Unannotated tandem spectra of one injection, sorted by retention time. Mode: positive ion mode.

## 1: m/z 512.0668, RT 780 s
mass|Int. [%]
512.0661|100.00
489.8029|2.49
485.9726|1.67
478.7874|1.45
476.5330|2.10
459.2946|1.13
459.2774|1.17
429.4276|1.59
419.2284|1.91
375.7349|1.14
375.2234|1.49
367.8921|1.84
353.2303|1.80
345.8689|1.39
338.8672|1.84
331.1995|1.73
309.6913|1.46
287.6820|1.15
287.1763|1.55
243.1498|3.68
237.9293|1.31
221.1423|3.47
199.1243|2.46
177.1102|1.35
162.1192|1.48
146.0948|1.91
133.0854|4.10
89.0607|7.63

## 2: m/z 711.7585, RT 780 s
mass|Int. [%]
711.7592|100.00
710.2426|4.28
709.2959|1.96
707.4214|3.31
704.3824|2.22
697.7067|2.23
696.7712|0.82
692.0267|0.84
682.3992|1.57
577.5576|2.24
541.4095|2.06
518.3069|1.13
485.2968|1.07
463.2831|1.50
450.7865|0.73
426.2289|0.93
343.2019|1.63
309.6947|0.88
309.1816|1.01
265.1669|2.64
265.1454|2.08
254.1342|1.31
235.7918|4.30
199.1233|1.02
177.1137|2.28
133.0857|2.05
102.0678|2.17
73.0665|1.60

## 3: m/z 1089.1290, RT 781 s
mass|Int. [%]
1089.6279|50.44
1089.5060|0.90
1089.4557|0.96
1089.1285|100.00
1088.8350|1.02
1088.6261|86.47
1088.4159|0.89
1087.8755|0.77
1087.8113|0.59

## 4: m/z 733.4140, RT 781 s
mass|Int. [%]
733.4167|100.00
731.3285|2.06
729.8734|2.18
729.6710|0.59
729.6028|2.10
727.4290|2.04
696.3052|0.64
567.5295|2.18
556.6977|0.64

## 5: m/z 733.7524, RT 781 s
mass|Int. [%]
733.7523|100.00
732.0277|1.88
731.8024|1.84
726.3989|1.62
725.3685|1.83
724.5024|0.53
699.6578|0.96
631.0831|1.26
609.3506|1.49

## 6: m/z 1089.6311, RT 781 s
mass|Int. [%]
1089.6304|100.00
1087.7979|2.12
999.3585|1.46

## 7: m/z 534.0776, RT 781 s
mass|Int. [%]
534.0777|100.00
522.0349|1.74
512.0858|2.29
507.3157|1.97
504.8825|1.43
501.0716|1.60
500.8059|1.46
411.9154|1.82
397.7498|1.82
397.2433|2.84
353.2156|2.14
347.9954|1.72
324.1976|1.60
309.7011|1.57
309.1918|2.30
265.1627|2.26
243.1537|2.74
221.1422|3.04
212.1309|1.95
199.1210|1.67
188.1008|1.45
177.1114|2.05
133.0869|2.82
124.0813|2.45
117.0896|1.87
102.0708|1.85
89.0600|1.81
73.0617|1.73

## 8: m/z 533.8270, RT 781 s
mass|Int. [%]
533.8242|100.00
512.0477|1.07
470.6759|1.81
442.7673|1.26
441.9384|1.31
397.7451|1.42
397.2404|1.52
372.4067|1.64
353.2171|1.69
312.2086|1.26
310.1906|1.74
309.6942|1.71
309.1897|2.85
287.2051|1.46
287.1773|1.25
265.1643|1.18
243.1525|2.91
221.1385|3.71
199.1270|1.95
177.1145|1.60
155.1040|1.18
133.0872|2.57
131.0682|1.41
124.0789|1.42
117.0909|2.43

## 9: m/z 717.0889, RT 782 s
mass|Int. [%]
717.0873|100.00
715.5300|0.62
715.3277|2.06
715.0441|2.05
714.9305|4.04
713.9966|1.22
713.7993|1.05
713.4887|2.04
712.0740|1.16
711.7776|0.86
711.1536|0.54
710.6031|2.07
707.7987|2.05
696.7358|1.15
690.0046|1.18
669.1661|0.51
653.7946|2.02
637.7585|1.13
622.6896|0.79
538.8534|0.74
524.0217|0.93
441.2667|0.53
276.1535|1.09
177.1096|0.72
138.0351|1.79
73.0244|1.45
67.0154|1.42

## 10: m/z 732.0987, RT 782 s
mass|Int. [%]
732.1011|100.00
730.4481|2.75
730.3937|2.09
730.1713|1.26
726.7560|0.97
726.0852|0.76
719.4777|2.15
716.0260|0.64
704.7121|0.63
615.1757|0.59
87.0413|1.23
80.0534|1.44

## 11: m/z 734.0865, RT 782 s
mass|Int. [%]
734.0851|100.00
731.2271|1.94
730.7031|0.89
729.7948|2.02
729.2798|1.95
672.9279|1.38
663.0913|1.53
568.5597|1.23

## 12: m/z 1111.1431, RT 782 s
mass|Int. [%]
1111.1417|100.00
1109.4569|0.72
1106.2833|1.61
1077.2192|1.66

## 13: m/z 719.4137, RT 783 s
mass|Int. [%]
719.4131|100.00
717.4310|0.88
717.3231|2.29
716.7007|2.36
716.4500|2.38
713.0079|2.33
702.8519|0.94
682.7072|2.33
681.4805|2.32
667.9204|1.19
649.5175|2.30
612.6745|1.21
566.1975|1.80
507.2884|1.57
382.0038|1.15
331.1931|0.92
254.1461|1.41
178.1177|1.34
177.1131|1.42
134.0876|0.97
89.0595|0.98
58.0426|2.39

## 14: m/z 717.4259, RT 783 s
mass|Int. [%]
717.4252|100.00
715.6771|0.88
714.2082|2.90
714.0411|0.74
713.9857|1.17
712.6879|2.89
711.7380|1.76
711.6579|1.70
711.4095|2.17
710.9823|2.81
709.9294|3.12
709.2397|0.73
704.4062|2.55
696.7487|0.84
655.3427|1.52
584.3286|0.94
511.5338|1.15
398.3226|0.82
177.1116|1.96
133.0833|1.05
89.0603|0.94

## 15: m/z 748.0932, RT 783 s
mass|Int. [%]
748.0924|100.00
745.6493|1.59
744.0296|0.78
726.7444|0.66
719.2081|1.61
719.0960|1.24
695.9064|0.58
644.0013|1.26
493.7999|0.78
387.4342|0.72
282.1855|1.00
143.0678|0.65

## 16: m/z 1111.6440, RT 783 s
mass|Int. [%]
1111.6425|100.00
1109.8024|0.72

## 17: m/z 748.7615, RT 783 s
mass|Int. [%]
748.7614|100.00
747.2581|2.20
746.9135|1.02
746.7228|1.65
746.2187|1.66
745.8046|1.75
745.3927|1.66
744.9885|1.64
743.8034|1.90
743.7089|0.74
743.3992|1.64
742.6647|1.72
738.3029|1.03
734.1368|1.66
733.4227|0.79
704.4605|1.70
682.3986|1.67
638.5780|1.26
627.2982|1.65
79.0515|0.98

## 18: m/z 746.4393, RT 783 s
mass|Int. [%]
746.4402|100.00
744.7803|2.07
743.9765|2.15
743.5280|2.21
743.4109|2.11
743.1920|2.04
742.0861|1.81
741.0936|0.67
740.7571|0.71
735.1063|2.03
729.8400|0.50
726.7518|1.47
711.6313|1.35
640.3578|1.07
611.3240|0.62
581.6725|0.89
529.2835|0.94
323.8598|1.68
175.0940|0.62
89.0597|0.54

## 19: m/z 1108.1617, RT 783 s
mass|Int. [%]
1108.1608|100.00
1106.4795|2.63
1098.9926|0.70
1034.3540|0.61
1024.1318|2.22
1023.2722|2.19
663.2841|0.71
177.1103|1.04
166.0899|0.51

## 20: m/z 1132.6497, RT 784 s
mass|Int. [%]
1132.6508|100.00
1130.5963|2.95
1129.2310|0.69
1076.3358|0.96
513.4391|1.56
377.2322|0.84

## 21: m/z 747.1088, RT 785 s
mass|Int. [%]
747.1081|100.00
745.5538|3.28
745.4441|4.57
742.8215|2.60
741.7584|0.97
741.6655|2.29
741.4352|1.34
740.7637|2.74
740.0585|2.41
738.6478|2.24
736.2501|2.25
735.4845|2.34
723.7330|1.07
721.5186|2.22
706.0190|2.32
696.3373|2.24
679.5201|1.61
670.5828|2.40
646.7346|2.34
620.4223|0.87
562.7281|0.90
531.6374|1.75
326.1263|0.82
232.1251|1.06
157.0809|0.97
133.0838|1.01
89.0605|2.58
67.0129|1.39

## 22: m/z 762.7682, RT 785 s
mass|Int. [%]
762.7665|100.00
761.0517|2.00
757.8571|1.64
756.8808|1.61
756.4552|0.65
755.7381|0.95
753.0226|0.98
751.5229|1.63
750.5114|1.65
674.7347|0.65
674.3697|0.67
577.9219|0.90

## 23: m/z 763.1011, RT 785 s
mass|Int. [%]
763.1013|100.00
760.8126|1.72
760.7141|1.68
758.9501|1.45
757.7756|1.66
757.3298|1.75
757.1838|1.63
756.0820|0.57
754.9029|1.14
745.0963|0.69
745.0656|0.72
732.0701|1.15
725.4328|1.65
710.6144|1.65
651.0598|0.55
587.6459|1.38
454.7928|0.56
115.1042|1.16

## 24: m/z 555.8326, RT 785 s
mass|Int. [%]
555.8390|100.00
546.6871|1.76
544.0499|1.69
519.4732|0.80
514.6539|1.81
500.7539|1.45
455.9396|0.91
441.5389|0.85
438.6815|0.71
426.9364|1.84
398.2503|0.69
397.2463|0.79
375.7422|1.66
353.2035|1.41
309.1892|1.49
301.8466|1.81
294.8488|0.76
276.1565|1.38
265.1653|1.94
265.1442|0.71
243.1491|2.01
220.1328|1.35
199.1095|1.41
177.1135|2.41
133.0877|1.67
89.0591|1.94
87.0451|0.94
73.0308|0.81

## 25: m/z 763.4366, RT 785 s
mass|Int. [%]
763.4324|100.00
760.9592|3.89
759.6290|2.23
754.7551|2.28
746.5343|1.92
723.5681|0.98
131.0812|1.07

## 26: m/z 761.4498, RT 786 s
mass|Int. [%]
761.4495|100.00
759.8889|2.09
758.9174|0.83
758.6938|2.72
758.6147|2.84
758.5392|2.11
758.1768|1.14
757.5254|1.98
756.8403|0.50
756.5619|2.15
756.3431|2.09
755.7454|2.05
755.4403|0.74
755.3402|2.13
754.3542|1.08
753.9896|0.94
752.7767|2.09
752.6230|1.22
741.4302|1.33
741.1019|1.84
740.7496|0.66
684.8726|0.98
667.4022|1.36
634.8641|0.66
632.3553|2.37
254.1434|1.29
232.1309|0.97
91.0783|0.66

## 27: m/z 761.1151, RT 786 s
mass|Int. [%]
761.1142|100.00
759.4507|2.58
758.9231|2.35
758.0474|2.23
757.4439|1.11
756.9461|0.74
754.3075|0.85
754.2220|2.27
753.7667|1.00
751.3704|2.29
749.7753|2.31
741.6331|0.61
740.7899|1.66
740.7594|1.87
734.0562|0.70
730.3804|1.13
722.7470|1.00
721.9853|1.48
690.7253|1.27
688.6387|2.19
543.9810|0.87
221.1378|0.82

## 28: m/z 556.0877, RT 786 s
mass|Int. [%]
556.0888|100.00
551.2765|0.85
544.8124|2.07
543.9962|1.36
515.3144|0.75
507.3083|0.69
499.7569|0.91
496.3519|1.57
488.2080|1.41
456.2731|0.86
442.2753|0.71
441.9419|0.68
397.2448|1.09
382.9029|0.83
364.2266|2.02
353.2189|0.93
309.6919|0.78
287.1760|1.67
279.8375|1.99
265.1687|0.79
245.1403|0.80
243.1482|2.09
221.1367|1.72
177.1122|2.00
155.1013|1.38
133.0876|0.68
131.0691|0.73
89.0602|1.28

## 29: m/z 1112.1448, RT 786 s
mass|Int. [%]
1112.1438|100.00
1110.5190|3.03
1107.4899|1.96
1106.6071|2.96

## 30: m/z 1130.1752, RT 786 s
mass|Int. [%]
1130.1747|100.00
1128.6152|0.53
1128.4735|2.91
1128.1169|2.91
1127.1053|0.58
1126.8776|1.74
1126.3563|1.08
1123.8125|1.17
1100.2814|1.20
778.9418|2.91
612.0543|1.14
506.5150|1.45
89.0589|1.30
67.0144|3.01

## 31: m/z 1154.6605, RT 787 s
mass|Int. [%]
1154.6644|100.00
1152.6565|1.71
1152.1823|1.15
1152.0208|2.17
1145.4113|1.23
1134.1655|1.58
1010.5158|1.56
1008.8830|0.66

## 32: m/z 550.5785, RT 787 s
mass|Int. [%]
550.5783|100.00
548.5262|0.96
538.8177|1.47
529.3325|0.61
505.3188|0.91
503.2808|1.86
477.9539|2.61
439.7695|1.44
437.2398|0.64
420.2576|0.84
382.9031|0.99
345.8588|0.59
287.1700|1.15
279.8387|1.06
265.1626|1.98
243.1528|2.35
221.1201|2.90
199.1274|2.49
177.1146|1.05
133.0817|0.81
118.9468|0.87
89.0582|1.75

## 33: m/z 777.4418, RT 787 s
mass|Int. [%]
777.4440|100.00
775.7053|1.92
775.1354|0.66
775.0159|1.85
774.4269|1.87
773.3098|1.88
772.7236|1.92
772.2602|1.90
771.6564|1.92
770.4471|0.90
769.8403|1.89
769.4066|1.85
763.0854|0.83
762.3965|1.83
755.7639|0.63
736.5771|0.84
723.2234|1.85
674.3299|0.59
669.3820|0.86
535.8207|1.17
409.9016|1.11
166.0906|1.63
117.0666|0.62

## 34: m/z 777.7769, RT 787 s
mass|Int. [%]
777.7773|100.00
776.2484|0.91
776.1919|0.63
776.1274|1.55
774.9196|1.58
773.6666|1.58
768.3789|0.63
767.8560|1.55
767.2784|0.51
765.0720|1.61
764.5355|1.60
758.1503|1.58
756.7382|1.57
752.8333|0.61
740.0306|0.92
691.3170|1.54
177.1151|0.63
167.1042|0.58

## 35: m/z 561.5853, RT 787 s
mass|Int. [%]
561.5826|100.00
559.8702|2.98
559.6230|2.46
556.5601|1.81
553.2670|2.72
550.8509|2.63
545.5889|1.21
544.1943|2.85
524.5421|2.96
508.9664|0.74
507.2993|1.29
503.2984|0.70
463.2811|2.42
405.2440|1.77
353.2237|1.23
311.2004|0.74
309.1783|0.75
299.1209|3.01
266.1676|1.25
232.1272|1.35
221.1422|1.64
177.1142|0.96
146.0952|2.71
133.0866|2.56
124.0794|1.48
122.0563|3.05
117.0931|2.96

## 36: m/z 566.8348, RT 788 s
mass|Int. [%]
566.8393|100.00
562.5878|1.23
551.3327|1.05
545.8367|2.38
543.3021|1.26
529.9866|1.44
529.3224|2.50
485.3000|2.13
470.9378|0.98
463.2826|1.09
441.2638|2.15
427.2602|1.63
419.7496|1.49
375.2290|0.93
338.2077|1.27
331.2040|2.11
309.8562|1.51
265.1662|2.54
256.0829|0.90
221.1362|2.15
177.1100|1.88
166.0914|1.30
134.0863|1.12
133.0825|2.73
117.0896|1.02
102.0675|1.00
89.0578|1.94
74.0677|1.83

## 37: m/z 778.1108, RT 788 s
mass|Int. [%]
778.1114|100.00
775.9406|0.93
775.8577|2.03
775.3386|2.06
774.4346|2.38
774.3566|1.97
771.9333|1.34
768.3472|1.99
764.1121|2.04
763.0906|1.41
755.9960|1.65
740.3125|1.70
700.8112|0.68
681.7481|1.23
663.5877|0.76
331.1969|0.86

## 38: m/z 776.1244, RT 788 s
mass|Int. [%]
776.1255|100.00
774.4178|1.97
774.0959|2.23
773.7782|2.02
773.6213|4.05
773.2570|2.37
773.1173|2.49
772.9959|0.65
772.5448|2.38
770.4497|0.65
770.0610|1.40
769.1004|2.01
766.1305|0.69
765.3871|2.23
760.6550|2.27
757.1893|1.03
756.7670|1.20
748.4590|0.90
748.2245|1.53
743.1629|1.82
740.4830|0.83
691.4146|0.75
666.5159|0.66
349.1804|0.93
324.1746|1.38
298.1595|0.72
133.0856|0.76
89.0607|0.78

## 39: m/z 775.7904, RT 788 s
mass|Int. [%]
775.7888|100.00
773.9510|1.58
773.3786|2.83
772.2225|3.00
771.6779|2.93
771.6021|2.93
765.7037|1.02
763.6432|2.78
762.9883|0.72
753.0750|2.26
749.8600|2.89
742.4353|0.74
694.5391|1.26
650.9566|0.87
348.2071|0.88
221.1416|0.82
195.1067|1.64
166.0909|1.73
141.0941|1.09
133.0868|3.53
83.0459|1.61

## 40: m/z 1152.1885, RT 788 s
mass|Int. [%]
1152.1870|100.00
1150.3832|0.51
1148.5098|0.59
1148.2397|2.15
1148.0034|0.85
1147.0161|0.51
1142.9050|2.76
1135.4431|2.09
1134.9490|2.29
1120.0829|1.73
1116.5067|2.51
1102.0811|0.81
1088.4854|0.50
1033.7003|2.86
982.9886|3.48
826.1138|1.31
666.5441|0.81

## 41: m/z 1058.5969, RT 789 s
mass|Int. [%]
1058.5963|100.00
1057.0442|1.48
1056.3384|0.90
1055.8823|1.60
1055.8162|1.43
1055.3329|3.67
1053.5917|0.52
1053.4507|3.26
1052.5176|3.26
1050.6592|3.27
1046.7462|3.27
1037.8772|0.75
944.8456|1.08
874.2993|0.60
784.9674|1.43
456.4927|0.52
134.0624|1.63

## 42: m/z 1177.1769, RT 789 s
mass|Int. [%]
1177.1788|100.00
1175.6622|2.51
1128.8562|0.53
1103.0901|0.94

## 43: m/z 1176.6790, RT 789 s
mass|Int. [%]
1176.6768|100.00
1173.7964|1.56
1170.6224|1.12
1137.3616|0.74
1040.2166|1.94

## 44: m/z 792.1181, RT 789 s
mass|Int. [%]
792.1170|100.00
790.5854|1.03
790.2912|0.94
790.1544|2.61
790.0051|3.96
789.1177|2.19
788.5677|1.99
787.3159|1.07
786.1885|2.06
785.3062|2.04
784.4439|1.78
782.6691|2.02
777.4660|1.01
776.0861|1.01
775.3052|1.62
748.4271|1.31
714.7227|0.79
707.0409|1.24
611.7535|0.98
533.0453|1.28
143.0660|0.82
130.0729|1.11

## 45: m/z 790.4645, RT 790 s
mass|Int. [%]
790.4648|100.00
788.7130|3.20
788.3583|3.09
787.9104|2.60
787.4037|2.85
783.6826|3.14
780.2661|3.18
778.9014|1.89
778.2151|3.07
777.7910|3.63
775.4142|3.07
771.8998|3.07
770.7785|1.40
766.2693|2.45
755.0732|2.08
753.0909|2.07
731.5910|1.40
713.3138|3.31
710.6312|3.08
706.9061|3.20
602.5639|1.97
556.0612|2.81
405.2499|1.78
277.1457|3.10
265.1461|2.55
255.1392|1.64
177.1098|1.42
133.0876|1.91

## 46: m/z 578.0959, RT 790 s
mass|Int. [%]
578.0938|100.00
572.2464|1.05
563.2745|0.91
545.4341|2.14
544.3085|1.45
513.5803|1.05
507.3132|0.92
463.2841|1.50
419.2505|0.91
309.8554|2.06
309.1931|1.99
265.1642|2.80
254.1479|0.97
243.1513|1.49
232.1261|0.97
221.1372|2.48
221.1098|0.98
178.0614|1.41
177.1123|1.81
168.1078|1.17
155.0957|2.29
133.0861|5.10
89.0600|1.35
73.0641|0.88

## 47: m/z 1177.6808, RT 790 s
mass|Int. [%]
1177.6792|100.00
1173.2043|2.90
1034.1654|2.58
237.1632|0.77

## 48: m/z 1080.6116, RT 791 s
mass|Int. [%]
1080.6097|100.00
1079.0868|3.60
1078.9623|1.15
1078.8055|3.13
1078.7126|0.52
1078.5959|3.16
1077.9651|1.45
1077.4943|1.25
1075.4827|3.13
1072.8270|1.05
1068.4875|2.81
1067.1567|1.18
1065.9438|1.50
994.0897|0.61
967.0591|0.95
387.2124|0.50

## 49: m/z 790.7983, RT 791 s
mass|Int. [%]
790.8020|100.00
789.1425|3.39
788.9153|2.60
788.3983|2.63
788.2123|3.36
788.0621|2.98
787.8940|2.76
787.6390|0.71
787.5427|2.81
787.1147|2.70
786.4937|2.62
785.8736|2.75
785.7966|1.54
781.7676|2.61
776.1012|2.66
774.7380|0.89
773.1788|2.71
771.1187|1.23
770.1031|0.80
720.1510|1.16
690.3840|0.80
690.3209|2.62
685.4103|2.62
541.2282|1.08
503.7877|2.64
326.1834|1.12
91.0715|0.80

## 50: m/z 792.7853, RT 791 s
mass|Int. [%]
792.7881|100.00
791.2679|4.34
791.2194|3.14
791.0159|3.21
789.8798|7.06
789.6756|3.38
789.5316|3.18
788.8790|3.07
786.5046|3.07
785.8925|2.63
785.7938|4.33
778.0945|1.06
777.4180|1.75
761.9958|1.42
760.8347|1.04
758.8210|3.10
742.6607|1.53
729.8326|3.17
729.4694|3.15
702.6954|0.78
678.8569|2.16
670.9278|1.34
657.8630|1.68
654.3643|1.18
578.9731|0.89
104.0728|1.03

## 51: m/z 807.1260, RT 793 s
mass|Int. [%]
807.1282|100.00
805.5002|1.68
805.3205|2.10
804.9699|2.06
804.3668|2.29
804.0880|0.74
804.0148|2.10
803.3287|2.11
801.8405|0.86
801.2698|2.09
800.8690|0.92
799.9570|2.34
798.4612|1.80
797.1578|1.55
790.6339|0.94
784.7490|0.67
777.3585|2.10
775.1832|2.04
769.1030|2.09
717.6514|1.85
565.3008|1.49
411.1875|0.93
313.2706|0.62
265.8169|1.28

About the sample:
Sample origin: Mus musculus
Mass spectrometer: 6545 Q-TOF LC/MS
This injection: material: bronchoalveolar lavage fluid; extract: chloroform-methanol-water (1:3:1); health: ARDS (acute respiratory distress syndrome); latitude and longitude as deposited: 40.00 N, 83.02 W; treatment: IL-4 engineered extracellular vesicles
Title: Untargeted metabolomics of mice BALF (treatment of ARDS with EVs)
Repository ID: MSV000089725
